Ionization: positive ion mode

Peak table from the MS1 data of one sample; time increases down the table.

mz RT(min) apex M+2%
243.885 11.93 1.9e1 -
130.969 11.94 2.2e1 -
280.230 11.94 2.0e1 -
446.316 11.94 1.7e1 -
410.349 11.96 6.8e1 -
366.319 11.96 6.5e1 -
423.329 11.96 4.8e1 -
468.382 11.96 4.1e1 -
415.307 11.97 3.6e1 -
471.241 11.97 2.4e1 -
165.984 11.97 2.2e1 -
111.983 11.97 1.8e1 -
337.275 11.97 3.7e1 -
352.301 11.97 2.4e1 -
393.324 11.97 2.3e1 -
158.964 11.99 6.7e1 -
313.240 11.99 4.3e1 -
128.953 11.99 2.9e1 -
117.959 12.01 1.6e1 -
529.417 12.01 1.4e1 -
455.290 12.02 5.8e1 -
393.319 12.02 2.6e1 -
512.417 12.02 1.4e1 -
379.303 12.03 6.1e1 -
415.303 12.03 5.1e1 -
533.366 12.03 1.4e1 -
415.296 12.06 4.1e1 -
352.314 12.06 2.0e1 -
143.959 12.07 4.6e1 -
402.285 12.07 2.8e1 -
471.249 12.07 2.8e1 -
579.284 12.08 6.9e1 -
322.292 12.08 2.0e1 -
489.254 12.08 5.2e1 -
381.343 12.08 2.6e1 -
542.425 12.10 1.7e1 -
433.238 12.11 6.4e1 -
484.379 12.11 6.3e1 -
394.350 12.11 2.5e1 -
261.223 12.11 2.3e1 -
597.290 12.11 2.1e1 -
572.427 12.12 2.5e1 -
441.360 12.12 2.0e1 -
415.303 12.13 3.9e1 -
528.411 12.13 3.7e1 -
394.343 12.13 2.3e1 -
165.987 12.13 1.7e1 -
410.346 12.13 6.6e1 -
366.326 12.15 6.5e1 -
433.232 12.15 4.9e1 -
186.966 12.15 4.0e1 -
112.515 12.15 2.6e1 -
336.287 12.16 5.5e1 -
415.227 12.16 3.8e1 -
117.958 12.16 1.7e1 -
349.288 12.17 3.7e1 -
140.992 12.17 2.7e1 -
411.351 12.17 1.5e1 -
507.275 12.18 1.6e1 -
379.305 12.19 5.7e1 -
313.240 12.19 4.2e1 -
423.335 12.19 4.1e1 -
291.252 12.19 3.4e1 -
113.016 12.19 2.6e1 -
112.519 12.19 2.3e1 -
156.991 12.20 1.4e1 -
305.263 12.21 1.7e1 -
184.985 12.23 4.2e1 -
158.961 12.24 5.5e1 -
128.953 12.24 3.3e1 -
223.988 12.25 1.9e1 -
438.380 12.26 1.4e1 -
305.269 12.27 2.0e1 -
130.966 12.27 1.9e1 -
455.290 12.28 4.8e1 -
349.296 12.28 3.0e1 -
100.013 12.28 1.5e1 -
158.003 12.30 1.4e1 -
125.963 12.32 1.6e1 -
241.883 12.33 3.6e1 -
498.352 12.34 3.3e1 -
349.301 12.34 2.7e1 -
140.997 12.35 2.9e1 -
100.008 12.35 1.7e1 -
102.091 12.36 1.5e1 -
182.975 12.37 3.7e1 -
165.983 12.37 2.1e1 -
125.967 12.38 1.6e1 -
512.402 12.40 2.1e1 -
597.303 12.40 2.0e1 -
261.223 12.42 1.6e1 -
186.950 12.46 2.2e1 -
468.387 12.46 1.8e1 -
480.318 12.46 2.7e1 -
145.954 12.49 1.8e1 -
140.955 12.49 1.5e1 -
143.961 12.50 4.3e1 -
140.995 12.50 3.1e1 -
165.983 12.50 1.9e1 -
149.027 12.50 1.7e1 -
137.961 12.51 1.5e1 -
115.965 12.52 4.2e1 -
517.355 12.52 1.7e1 -
258.894 12.52 1.7e1 -
223.990 12.52 2.1e1 -
243.886 12.53 2.4e1 -
101.072 12.53 1.7e1 -
512.415 12.54 3.0e1 -
468.389 12.57 3.3e1 -
517.367 12.57 1.6e1 -
130.964 12.57 1.4e1 -
128.951 12.57 2.1e1 -
182.971 12.58 5.0e1 -
141.956 12.61 6.1e1 -
110.018 12.61 5.0e1 -
140.995 12.61 3.7e1 -
241.885 12.61 3.1e1 -
480.301 12.61 2.6e1 -
424.353 12.61 1.4e1 -
184.984 12.64 6.1e1 -
149.020 12.64 1.4e1 -
143.958 12.67 4.2e1 -
182.969 12.67 3.8e1 -
512.416 12.68 3.0e1 -
243.883 12.69 3.2e1 -
149.023 12.70 1.8e1 -
451.349 12.70 1.5e1 -
429.319 12.71 5.5e1 -
128.951 12.72 2.7e1 -
149.027 12.72 2.1e1 -
115.967 12.73 3.4e1 -
489.258 12.73 2.1e1 -
158.963 12.74 4.6e1 -
407.343 12.74 2.4e1 -
241.884 12.76 3.6e1 -
385.295 12.76 2.7e1 -
491.276 12.77 3.0e1 -
111.520 12.79 6.2e1 -
531.278 12.79 2.3e1 -
140.999 12.80 2.7e1 -
243.886 12.81 2.1e1 -
562.198 12.81 1.7e1 -
509.283 12.82 4.9e1 -
117.961 12.82 1.9e1 -
101.071 12.82 1.7e1 -
566.194 12.82 1.4e1 -
335.263 12.83 2.9e1 -
154.966 12.83 2.0e1 -
143.961 12.84 5.3e1 -
407.329 12.84 2.1e1 -
385.298 12.85 3.4e1 -
128.954 12.85 2.0e1 -
424.351 12.85 1.8e1 -
338.274 12.86 4.9e1 -
363.316 12.86 3.4e1 -
145.956 12.86 2.6e1 -
256.919 12.86 1.4e1 -
100.011 12.88 2.2e1 -
509.288 12.90 5.3e1 -
113.015 12.90 3.6e1 -
429.318 12.91 4.2e1 -
408.360 12.91 2.3e1 -
407.338 12.91 2.0e1 -
468.382 12.91 1.4e1 -
111.519 12.92 4.7e1 -
873.503 12.92 1.8e1 -
565.216 12.94 1.4e1 -
243.883 12.95 2.9e1 -
115.966 12.96 4.3e1 -
186.981 12.96 2.8e1 -
491.271 12.96 2.3e1 -
184.985 12.97 5.7e1 -
137.967 12.97 1.5e1 -
140.996 12.99 2.9e1 -
241.883 13.00 3.8e1 -
112.517 13.00 3.5e1 -
158.961 13.00 3.5e1 -
465.220 13.01 2.4e1 -
711.466 13.02 2.1e1 -
156.988 13.02 1.5e1 -
117.959 13.03 1.9e1 -
385.288 13.04 3.2e1 -
128.953 13.04 1.7e1 -
158.964 13.05 4.2e1 -
335.264 13.05 3.0e1 -
143.962 13.06 6.2e1 -
429.317 13.06 2.3e1 -
100.012 13.06 2.1e1 -
111.521 13.07 5.3e1 -
243.886 13.08 3.5e1 -
143.959 13.09 6.2e1 -
435.249 13.09 4.7e1 -
117.962 13.09 1.6e1 -
101.506 13.09 1.5e1 -
245.880 13.11 2.0e1 -
394.342 13.11 1.3e1 -
241.879 13.12 2.9e1 -
223.991 13.12 2.1e1 -
493.170 13.12 1.9e1 -
591.093 13.12 1.6e1 -
491.166 13.13 2.9e1 -
457.227 13.13 2.0e1 -
101.075 13.13 1.6e1 -
335.264 13.14 2.3e1 -
509.282 13.16 4.1e1 -
263.242 13.17 3.4e1 -
493.165 13.17 2.5e1 -
245.227 13.17 1.9e1 -
125.966 13.17 1.5e1 -
531.396 13.19 2.1e1 -
140.994 13.20 4.1e1 -
241.885 13.20 3.7e1 -
488.168 13.20 1.3e1 -
487.347 13.21 1.7e1 -
243.887 13.23 3.6e1 -
137.966 13.23 1.8e1 -
418.240 13.24 2.1e1 -
128.951 13.24 1.8e1 -
363.309 13.24 1.6e1 -
143.962 13.26 5.2e1 -
223.988 13.26 2.5e1 -
142.992 13.29 1.6e1 -
531.393 13.32 1.3e1 -
117.962 13.33 1.8e1 -
466.269 13.34 4.6e1 -
154.966 13.34 1.6e1 -
263.236 13.34 3.1e1 -
487.358 13.34 1.7e1 -
335.263 13.34 1.4e1 -
243.886 13.36 3.9e1 -
491.158 13.36 2.9e1 -
511.232 13.36 1.8e1 -
113.964 13.37 3.3e1 -
101.071 13.37 1.9e1 -
466.264 13.38 6.7e1 -
491.273 13.38 5.5e1 -
538.190 13.38 2.8e1 -
291.610 13.38 2.4e1 -
165.984 13.38 1.7e1 -
184.984 13.39 5.4e1 -
115.963 13.39 2.7e1 -
540.193 13.39 3.6e1 -
140.996 13.39 3.3e1 -
966.527 13.39 3.0e1 -
493.161 13.39 1.4e1 -
448.251 13.40 4.8e1 -
537.184 13.40 4.2e1 -
917.513 13.40 4.1e1 18
158.961 13.40 3.7e1 -
537.194 13.41 4.8e1 -
578.185 13.41 3.0e1 -
165.988 13.41 2.2e1 -
284.912 13.41 1.7e1 -
965.535 13.42 5.9e1 -
541.186 13.42 5.3e1 -
473.267 13.42 3.7e1 -
115.964 13.42 3.2e1 -
487.374 13.42 2.0e1 -
290.609 13.43 5.4e1 -
685.107 13.43 1.7e1 -
270.094 13.44 6.8e1 -
536.181 13.45 3.6e1 -
140.992 13.45 2.8e1 -
511.223 13.45 2.1e1 -
491.277 13.45 3.8e1 -
271.097 13.45 3.3e1 -
639.131 13.45 2.7e1 -
473.262 13.46 3.2e1 -
540.183 13.46 3.1e1 -
300.974 13.46 2.4e1 -
186.976 13.48 3.6e1 -
578.193 13.49 3.0e1 -
304.975 13.49 2.9e1 -
100.010 13.49 2.4e1 -
291.606 13.50 3.0e1 -
241.889 13.51 3.1e1 -
101.009 13.51 1.8e1 -
143.959 13.52 5.6e1 -
443.328 13.52 2.0e1 -
110.019 13.53 3.4e1 -
711.207 13.53 1.6e1 -
142.993 13.53 1.4e1 -
144.978 13.53 1.3e1 -
140.996 13.54 3.7e1 -
579.191 13.54 1.7e1 -
270.098 13.55 6.5e1 -
491.287 13.55 3.4e1 -
113.015 13.56 3.3e1 -
536.186 13.56 2.9e1 -
435.244 13.56 2.7e1 -
100.011 13.56 1.6e1 -
241.880 13.57 3.4e1 -
417.241 13.58 6.6e1 -
223.991 13.58 2.3e1 -
538.182 13.58 1.8e1 -
291.613 13.59 2.4e1 -
435.256 13.60 3.0e1 -
243.882 13.61 3.5e1 -
145.955 13.61 2.2e1 -
540.190 13.61 3.2e1 -
302.981 13.62 6.6e1 -
286.910 13.62 1.5e1 -
457.226 13.63 1.5e1 -
156.991 13.63 1.4e1 -
101.506 13.63 1.3e1 -
184.987 13.64 5.6e1 -
101.074 13.65 1.6e1 -
115.967 13.66 3.7e1 -
418.242 13.66 1.7e1 -
245.879 13.66 1.7e1 -
917.510 13.66 1.5e1 -
269.095 13.67 1.5e1 -
466.262 13.68 5.0e1 -
484.283 13.68 3.1e1 -
241.887 13.68 2.4e1 -
313.267 13.68 2.2e1 -
541.185 13.69 4.3e1 -
243.889 13.69 4.2e1 -
165.985 13.69 3.0e1 -
291.607 13.69 1.9e1 -
492.277 13.69 1.5e1 -
155.004 13.69 1.4e1 -
244.888 13.70 1.5e1 -
304.979 13.71 2.9e1 -
607.246 13.71 1.7e1 -
113.014 13.72 4.2e1 -
506.262 13.72 2.6e1 -
117.958 13.72 1.8e1 -
711.192 13.72 1.4e1 -
140.997 13.73 4.1e1 -
580.205 13.73 1.4e1 -
291.114 13.74 2.2e1 -
540.194 13.75 3.8e1 -
141.958 13.76 4.8e1 -
304.974 13.76 3.4e1 -
158.961 13.76 2.0e1 -
140.995 13.77 3.8e1 -
302.979 13.77 5.6e1 -
966.533 13.77 2.2e1 -
538.190 13.77 1.4e1 -
184.985 13.79 6.4e1 -
182.963 13.79 4.1e1 -
509.288 13.79 1.7e1 -
541.183 13.80 4.8e1 -
685.119 13.80 1.9e1 -
466.262 13.81 4.8e1 -
141.977 13.82 5.7e1 -
448.252 13.82 3.9e1 -
790.579 13.82 1.9e1 -
536.183 13.83 2.7e1 -
540.191 13.83 3.5e1 -
965.538 13.83 3.4e1 -
542.185 13.83 1.5e1 -
524.368 13.84 3.2e1 -
484.275 13.84 2.5e1 -
511.229 13.84 2.0e1 -
113.017 13.85 3.5e1 -
304.977 13.85 2.3e1 -
491.159 13.85 1.8e1 -
438.392 13.85 1.7e1 -
639.119 13.87 1.8e1 -
702.527 13.88 1.4e1 -
291.609 13.88 2.4e1 -
223.985 13.91 3.2e1 -
113.962 13.92 2.8e1 -
117.962 13.93 1.5e1 -
418.239 13.94 1.4e1 -
140.994 13.94 5.1e1 -
284.919 13.95 2.4e1 -
143.962 13.96 6.5e1 -
142.987 13.96 2.5e1 -
100.011 13.96 2.4e1 -
143.959 13.97 5.5e1 -
137.968 13.97 1.9e1 -
113.016 13.98 4.1e1 -
526.439 13.98 1.5e1 -
145.954 13.99 2.4e1 -
115.966 14.02 3.4e1 -
145.958 14.02 2.7e1 -
113.968 14.02 2.2e1 -
746.561 14.02 1.4e1 -
113.963 14.03 2.3e1 -
284.914 14.03 2.0e1 -
286.900 14.03 1.4e1 -
184.984 14.04 6.2e1 -
452.404 14.05 1.9e1 -
142.992 14.05 2.1e1 -
263.234 14.05 2.1e1 -
184.987 14.07 6.1e1 -
284.908 14.07 2.4e1 -
241.886 14.08 3.1e1 -
101.511 14.08 1.5e1 -
115.962 14.09 2.4e1 -
445.119 14.09 2.0e1 -
143.962 14.10 4.4e1 -
243.213 14.10 1.7e1 -
243.882 14.10 4.7e1 -
261.225 14.10 3.1e1 -
101.068 14.10 2.4e1 -
491.169 14.10 1.5e1 -
